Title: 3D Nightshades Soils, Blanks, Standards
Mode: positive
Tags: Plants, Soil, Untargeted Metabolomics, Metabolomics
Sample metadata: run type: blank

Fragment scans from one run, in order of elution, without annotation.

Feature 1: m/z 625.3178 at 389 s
622.029;100%
623.031;35%
540.007;20%
541.007;10%
191.107;10%
558.018;9%
477.987;8%
289.943;8%
478.993;8%
475.993;7%
209.119;7%
331.954;7%
625.316;6%
413.975;6%
416.953;5%

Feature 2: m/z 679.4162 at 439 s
679.417;100%
301.186;4%

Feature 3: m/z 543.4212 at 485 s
543.423;100%
370.261;12%
183.061;10%
258.133;9%
157.069;7%
483.381;6%
371.255;5%
110.058;5%

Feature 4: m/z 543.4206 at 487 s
543.421;100%
185.080;15%
482.380;14%
167.068;11%
183.064;9%
156.066;9%
370.260;8%
240.193;7%
483.388;6%
139.074;6%

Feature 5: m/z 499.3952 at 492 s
499.396;100%
241.103;9%
239.091;5%

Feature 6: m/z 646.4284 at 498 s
646.426;100%
586.406;24%
644.410;24%
234.149;20%
534.300;18%
280.151;14%
223.095;13%
278.137;13%
584.384;12%
474.279;11%
260.128;11%
207.137;10%
472.270;9%
262.145;8%
587.400;8%
360.138;8%
533.295;6%
585.401;6%

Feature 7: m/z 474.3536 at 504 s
474.354;100%
362.227;20%
363.228;4%
250.103;4%
197.081;3%
471.365;3%

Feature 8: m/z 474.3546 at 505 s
474.355;100%
362.228;17%
363.231;7%
472.332;4%
471.359;4%
360.209;4%
471.326;2%
250.104;2%

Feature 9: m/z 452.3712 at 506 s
413.265;100%
414.269;26%
301.139;24%
210.112;20%
150.091;9%
136.111;8%
164.106;8%
189.013;6%
192.102;5%
182.116;5%
155.106;5%
171.004;5%
228.122;4%
211.117;4%
302.142;3%
137.099;3%
137.115;2%
121.100;2%

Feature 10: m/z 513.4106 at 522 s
513.410;100%
213.072;4%

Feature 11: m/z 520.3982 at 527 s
250.144;100%
520.397;80%
278.138;29%
408.276;22%
191.106;20%
296.149;20%
232.130;17%
251.146;12%
209.114;12%
190.121;10%
149.095;8%
297.149;7%
181.121;6%
133.103;6%
279.141;5%
163.110;4%
219.099;4%
204.138;4%

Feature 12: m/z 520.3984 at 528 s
250.143;100%
520.398;83%
278.136;30%
408.275;19%
296.148;19%
191.106;16%
251.147;15%
279.143;13%
232.132;11%
190.123;9%
149.094;9%
209.118;6%
233.135;6%
409.281;6%
208.133;5%
297.154;5%

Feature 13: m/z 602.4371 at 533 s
602.437;100%
600.422;29%
490.312;25%
488.296;13%
491.314;8%
378.188;7%
377.174;4%
489.298;4%
492.315;3%
332.184;3%
376.172;3%

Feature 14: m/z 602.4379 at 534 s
602.438;100%
490.313;21%
600.424;11%
491.316;6%
546.378;6%
378.191;6%
488.296;5%
